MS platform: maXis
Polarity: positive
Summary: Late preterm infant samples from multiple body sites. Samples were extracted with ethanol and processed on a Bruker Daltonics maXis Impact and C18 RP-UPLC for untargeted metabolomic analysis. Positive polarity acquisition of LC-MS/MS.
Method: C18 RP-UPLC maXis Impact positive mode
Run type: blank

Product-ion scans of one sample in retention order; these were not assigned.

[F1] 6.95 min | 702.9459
365.136; 100
407.055; 78
133.086; 34
409.052; 34
247.207; 26
389.046; 23
177.112; 22
366.141; 16
451.227; 14
184.073; 14
408.061; 12
166.090; 11
124.082; 10
291.234; 10
598.604; 10
701.345; 10
131.072; 9
337.205; 9
144.075; 9
89.062; 8
121.067; 8

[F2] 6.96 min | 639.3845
639.384; 100
133.087; 14
636.383; 8
247.206; 7
636.869; 6
177.113; 5
89.061; 5
337.097; 5
337.199; 5
149.061; 4
637.371; 4
399.075; 4
365.138; 4
338.214; 4
636.323; 3

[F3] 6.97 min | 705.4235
365.136; 100
705.421; 79
407.056; 40
366.138; 18
409.054; 15
133.085; 11
408.055; 8
177.111; 7
703.426; 7
389.047; 6
337.106; 6
184.073; 5
702.416; 5
144.076; 5
89.061; 4
702.918; 4

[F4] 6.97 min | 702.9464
365.136; 100
407.056; 85
409.052; 38
389.047; 21
133.086; 18
408.064; 15
177.113; 13
149.060; 12
337.102; 11
366.140; 11
247.206; 10
285.063; 9

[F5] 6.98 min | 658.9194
133.084; 100
89.062; 63
407.054; 44
247.206; 43
188.103; 42
657.320; 40
177.113; 39
232.129; 39
146.091; 33

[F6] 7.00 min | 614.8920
337.103; 100
133.085; 62
247.205; 42
451.240; 29
338.109; 27
285.066; 25

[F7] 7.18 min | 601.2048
601.204; 100
381.093; 28
233.078; 23
407.054; 9
365.133; 8
382.101; 7
479.167; 7
215.023; 5
234.081; 4
261.109; 4
105.034; 4
149.060; 3
285.065; 3
89.060; 3
409.050; 3
133.086; 3
480.164; 3
389.044; 2
337.106; 2
371.080; 2
408.060; 2

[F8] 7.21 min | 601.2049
601.205; 100
381.093; 20
233.078; 13
479.168; 9
407.057; 8
365.137; 6
480.175; 5
382.096; 4
133.085; 3
89.061; 3
408.060; 3
409.060; 2
415.255; 2
177.113; 2
234.091; 2
261.113; 2
267.053; 1
285.060; 1
149.058; 1
389.048; 1

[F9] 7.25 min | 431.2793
429.318; 100
431.281; 16
428.275; 14
215.022; 9
197.010; 7
428.772; 7
105.033; 7
407.053; 6
409.049; 4
149.057; 4

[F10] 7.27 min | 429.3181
429.318; 100
215.024; 9
105.033; 6
277.088; 5
197.011; 5
267.054; 4
324.327; 4
285.066; 4
160.989; 3
409.056; 3

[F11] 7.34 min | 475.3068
473.344; 100
475.307; 38
472.298; 12
472.800; 6
149.061; 4
133.085; 3
197.013; 3
163.028; 2

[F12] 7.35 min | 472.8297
89.060; 100
133.085; 79

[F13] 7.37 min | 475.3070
473.345; 100
475.307; 27
472.799; 9
472.300; 5
473.278; 3
215.024; 3
105.033; 3
219.003; 3

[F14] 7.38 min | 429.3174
429.319; 100
215.022; 9
105.034; 9
149.057; 7
407.061; 6
197.010; 4
179.000; 4
285.065; 3

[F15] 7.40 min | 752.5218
751.518; 100
752.523; 35
751.691; 1

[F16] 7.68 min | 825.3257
511.209; 100
512.212; 34
337.104; 14
513.216; 7
338.108; 3

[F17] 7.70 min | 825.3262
511.209; 100
512.213; 34
337.105; 12
513.217; 6
338.106; 4

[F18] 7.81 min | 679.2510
365.136; 100
337.105; 48
366.138; 23
677.483; 10
338.107; 10
367.142; 3
243.099; 2

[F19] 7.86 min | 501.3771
501.377; 100
89.060; 4

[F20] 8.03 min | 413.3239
413.323; 100
149.058; 13
410.468; 6
331.217; 3
197.013; 3

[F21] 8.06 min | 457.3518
457.349; 100
455.354; 34
421.343; 10
422.348; 5
439.353; 4
149.061; 4
337.102; 4
109.103; 3
437.346; 3
105.031; 3

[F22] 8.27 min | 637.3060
581.243; 100
637.306; 40
393.086; 34
582.247; 31
525.180; 28
337.023; 20
526.182; 9
147.116; 7
583.247; 6
394.090; 5
469.117; 4
239.047; 3
338.024; 2
295.111; 2
527.190; 1
470.117; 1
189.161; 1
449.152; 1

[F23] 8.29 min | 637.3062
581.243; 100
393.086; 37
637.305; 36
582.246; 31
525.180; 31
337.023; 28
526.184; 8
147.116; 8
394.089; 7
583.250; 6
469.118; 6
239.046; 5
338.028; 3
295.109; 2
189.164; 1
449.148; 1
470.120; 1
260.992; 1
527.189; 1
83.051; 1
283.109; 1

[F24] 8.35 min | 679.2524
365.136; 100
337.105; 47
366.139; 22
338.107; 9
581.243; 6
637.308; 4
367.145; 3
337.027; 2
582.246; 2
393.090; 1
525.185; 1
339.110; 1

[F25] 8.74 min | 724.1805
447.293; 100
365.134; 88
157.120; 73
679.480; 71
525.353; 63
409.264; 62
389.256; 61
186.123; 53
438.283; 51
157.103; 50
554.368; 50
337.098; 47
117.090; 47
184.075; 47
496.329; 44
505.333; 43
380.245; 40

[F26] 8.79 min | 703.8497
365.136; 100
184.073; 57
117.091; 16
339.290; 15
366.136; 12
337.104; 10
175.138; 6
87.044; 6
233.171; 6
407.061; 5
338.108; 5
185.075; 5
115.077; 5
660.291; 5
340.292; 4
99.081; 4
659.294; 4
157.122; 4
101.097; 4
266.281; 3

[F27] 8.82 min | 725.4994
725.500; 100
380.246; 12
389.246; 11
117.091; 10
563.385; 9
337.104; 8
186.120; 8
554.375; 7
447.291; 6
175.131; 6
525.361; 6
339.288; 6
438.295; 6
496.324; 6
351.728; 5
157.103; 5
438.785; 5
313.199; 5
525.849; 5
496.824; 5
505.339; 5
723.490; 5
467.317; 4
365.135; 4
331.206; 4

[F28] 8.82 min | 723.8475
467.303; 100
438.288; 99
337.110; 98
679.462; 97
496.330; 87
505.333; 87
496.846; 86
525.349; 83
389.251; 72
621.419; 68
157.125; 66
447.292; 62
233.176; 61
337.270; 61
380.753; 59
574.388; 59
409.273; 57
525.852; 57
117.088; 57
186.123; 50
365.139; 45
555.391; 44

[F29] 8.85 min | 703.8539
365.135; 100
184.073; 88
339.290; 34
366.140; 21
117.090; 13
87.045; 13
337.105; 8
175.134; 7
115.073; 7
108.087; 7
99.081; 6
340.296; 5
157.120; 4
338.109; 4

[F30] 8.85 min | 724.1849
438.289; 100
337.107; 65
447.300; 61
467.313; 61
175.130; 51
438.788; 49
505.339; 48
389.249; 46
621.421; 43
117.090; 43
679.452; 42
409.768; 40
157.102; 38
365.137; 38
496.318; 38
108.085; 37
380.736; 37
563.383; 37
554.371; 35
525.348; 35
313.189; 33
371.237; 33
363.290; 32
409.260; 30

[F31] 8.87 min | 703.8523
365.135; 100
184.073; 90
366.138; 26
117.091; 20
339.293; 16
337.104; 12
185.077; 9
175.132; 8
99.081; 8
157.120; 8
364.254; 5
115.072; 4
280.271; 4
79.059; 4
365.064; 4

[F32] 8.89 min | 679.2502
365.135; 100
337.104; 49
366.139; 21
338.109; 9
367.143; 4
339.113; 1

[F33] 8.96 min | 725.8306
725.833; 100
438.286; 11
175.131; 8
337.106; 8
505.339; 8
409.267; 7
447.299; 7
339.291; 7
337.274; 6
467.301; 6
496.329; 6
389.254; 6
467.817; 6
117.091; 5
563.368; 5
157.103; 4
612.417; 4
679.463; 4
313.197; 4
233.171; 4
400.260; 4
186.122; 4
525.857; 4
525.367; 4
429.282; 3
157.125; 3
554.376; 3
622.422; 3

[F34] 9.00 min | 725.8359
725.831; 100
438.290; 11
117.091; 9
496.328; 8
380.247; 7
351.220; 7
505.334; 7
409.271; 6
467.309; 6
389.253; 6
175.134; 6
679.463; 6
447.294; 6
554.375; 6
621.417; 5
99.081; 5
622.430; 5
448.297; 4
186.125; 4
563.374; 4
313.197; 4
525.858; 4
438.791; 4
612.415; 3
233.176; 3
380.747; 3
467.812; 3
157.106; 3

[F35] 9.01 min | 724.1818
447.292; 100
409.269; 94
467.315; 77
389.252; 70
380.244; 64
621.419; 63
233.173; 58
157.103; 54
525.352; 52
563.374; 52
175.130; 51
467.810; 51
525.855; 51
438.289; 47
313.200; 45
496.329; 45
117.092; 44
186.126; 36
380.747; 35
215.142; 34
505.332; 34
291.223; 31
583.892; 30
351.227; 29
409.769; 29
438.794; 27
506.340; 27
680.469; 27

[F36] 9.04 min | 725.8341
725.833; 100
447.291; 7
175.133; 7
380.249; 7
467.308; 6
679.463; 6
496.332; 6
505.332; 6
438.288; 6
621.415; 5
525.353; 5
389.251; 5
117.089; 5
337.111; 4
554.870; 4
563.372; 4
186.124; 4
115.076; 4
612.417; 4
525.857; 4
81.035; 3
496.835; 3
387.229; 3
409.260; 3
371.242; 3
564.388; 3
331.210; 3
409.772; 3

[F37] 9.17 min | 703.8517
365.136; 100
184.073; 43
117.091; 33
175.132; 22
87.045; 16
366.138; 16
339.289; 15
115.077; 14
157.122; 14
99.081; 12
337.108; 11
108.086; 9
233.174; 7
135.117; 4
265.253; 4
340.300; 4
251.186; 3
338.106; 3
97.065; 3

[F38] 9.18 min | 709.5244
365.135; 100
366.139; 22
108.086; 21
175.132; 20
117.091; 19
157.121; 14
137.107; 13
115.074; 12
233.176; 10
447.295; 10
87.045; 9
337.102; 8
166.127; 7
563.379; 7
621.417; 7
389.249; 6
505.334; 6
99.081; 5
186.124; 5
195.147; 5
367.146; 4
706.494; 4
291.220; 3
255.154; 3
176.135; 3
429.284; 3
224.168; 3
81.032; 3

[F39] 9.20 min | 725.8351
725.834; 100
438.290; 8
447.294; 7
496.330; 7
389.249; 6
467.312; 6
409.270; 6
525.349; 5
380.245; 5
175.133; 5
621.415; 5
679.462; 4
467.814; 4
409.766; 4
554.372; 3
680.478; 3
157.105; 3
117.089; 3
351.224; 3
313.197; 3
438.786; 3
563.376; 3
186.124; 3
505.339; 3
496.834; 3
233.174; 3
487.331; 3
583.394; 2

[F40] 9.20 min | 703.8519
365.136; 100
117.092; 40
184.073; 33
175.131; 27
339.289; 23
366.141; 19
87.046; 18
233.173; 15
115.075; 14
157.124; 12
337.104; 9
108.088; 8
79.067; 7
340.291; 6
291.210; 6
101.097; 5
118.096; 4
166.127; 4
364.264; 4
99.082; 4
59.051; 4

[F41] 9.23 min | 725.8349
725.834; 100
389.250; 7
438.289; 6
467.312; 6
496.334; 6
409.268; 6
447.289; 5
117.091; 5
505.338; 5
563.380; 5
621.417; 4
525.354; 4
679.460; 4
99.081; 4
157.120; 4
186.125; 4
554.372; 4
351.225; 4
467.810; 4
175.134; 4
233.174; 3
380.248; 3
409.766; 3
525.854; 3
313.197; 3
496.833; 3
554.871; 3
438.791; 2

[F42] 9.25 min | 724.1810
447.295; 100
438.289; 97
117.091; 88
337.103; 87
409.268; 82
467.307; 75
679.466; 74
380.245; 73
505.334; 73
621.417; 66
389.250; 62
563.370; 60
496.331; 54
496.836; 52
186.122; 52
554.372; 49
175.132; 45
438.788; 44
525.349; 42
371.242; 42
680.465; 37
429.278; 35
157.103; 34
351.224; 34
467.809; 34
525.854; 32
409.766; 32
115.074; 31

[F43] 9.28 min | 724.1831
496.332; 100
467.307; 84
447.293; 76
679.464; 75
409.269; 75
117.091; 73
389.250; 69
438.291; 59
337.104; 51
621.421; 49
175.133; 48
505.330; 45
563.380; 43
409.764; 43
380.245; 43
186.124; 42
525.358; 41
496.828; 40
467.810; 36
448.297; 36
438.791; 34
351.223; 34
380.752; 32
680.463; 32
157.122; 30
583.396; 29
244.165; 28
157.104; 28

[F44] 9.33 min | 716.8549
117.091; 100
496.332; 86
467.309; 85
438.288; 81
409.265; 66
389.249; 65
447.291; 65
175.134; 58
505.334; 54
621.420; 51
563.376; 50
380.246; 48
525.354; 47
233.174; 46
438.791; 41
467.811; 40
679.456; 37
525.853; 36
583.393; 33
554.372; 32
186.125; 31
351.225; 30
409.771; 30
184.072; 29
331.208; 29
313.199; 27
496.834; 26
380.749; 24

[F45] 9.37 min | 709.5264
365.135; 100
117.091; 43
175.132; 36
108.086; 32
366.138; 23
157.123; 19
233.175; 18
115.076; 17
87.045; 17
447.292; 15
137.108; 15
166.128; 14
505.335; 13
621.416; 12
99.082; 9
679.460; 9
563.377; 9
186.120; 9
337.101; 8
195.148; 8
389.250; 8
291.217; 7
448.294; 6
176.137; 6
365.080; 5
313.204; 4
234.177; 4
331.210; 4

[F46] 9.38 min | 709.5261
365.136; 100
108.086; 37
117.091; 32
366.141; 22
175.132; 20
137.107; 20
87.045; 16
115.075; 16
447.292; 15
233.175; 14
157.123; 13
505.339; 11
563.377; 9
99.081; 9
337.104; 9
389.248; 9
621.418; 8
166.129; 6
195.151; 6
313.195; 6
291.215; 5
429.287; 5
215.147; 5
679.456; 5
81.032; 5
186.123; 5
564.388; 4
79.063; 4

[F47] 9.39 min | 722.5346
467.311; 100
438.288; 88
447.294; 87
117.092; 74
496.330; 73
409.264; 72
467.808; 70
438.790; 69
389.249; 67
380.246; 62
175.132; 62
679.462; 62
563.375; 60
621.420; 55
505.336; 55
525.351; 51
496.834; 49
186.124; 47
409.767; 47
680.460; 44
439.293; 39
525.851; 38
554.375; 38
371.238; 35
115.075; 34
468.317; 33
157.104; 32
99.081; 30

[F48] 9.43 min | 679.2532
365.136; 100
337.104; 49
366.138; 25
338.107; 10
367.139; 3
339.113; 2
365.005; 1

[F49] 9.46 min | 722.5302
438.288; 100
447.293; 99
467.307; 94
409.266; 76
496.830; 69
496.333; 67
438.790; 66
621.423; 65
679.459; 63
505.335; 60
389.251; 54
117.091; 51
525.351; 51
563.376; 51
186.124; 48
409.767; 47
380.246; 42
467.810; 42
583.393; 40
175.133; 39
554.373; 39
351.228; 37
313.198; 34
233.173; 32
583.894; 32
554.873; 31
157.122; 31
526.355; 30

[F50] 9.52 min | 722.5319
438.290; 100
447.292; 97
409.266; 81
496.330; 80
438.790; 69
117.092; 68
467.309; 66
679.458; 65
380.246; 61
621.420; 59
409.768; 58
505.333; 57
389.252; 55
525.353; 55
175.132; 54
563.377; 50
496.834; 45
525.856; 45
554.375; 44
467.815; 40
186.123; 40
233.174; 39
351.224; 33
157.104; 33
497.337; 33
99.080; 27
313.199; 27
371.241; 25

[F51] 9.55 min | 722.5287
438.286; 100
409.267; 86
380.248; 71
467.309; 71
447.294; 65
621.421; 60
679.457; 58
117.091; 57
496.327; 57
389.249; 55
505.334; 52
563.375; 51
525.350; 44
525.859; 44
175.134; 41
467.813; 39
438.788; 37
233.174; 35
583.392; 35
496.834; 35
409.771; 34
554.878; 34
680.470; 33
157.121; 32
554.372; 31
157.103; 30
186.125; 27
468.314; 26
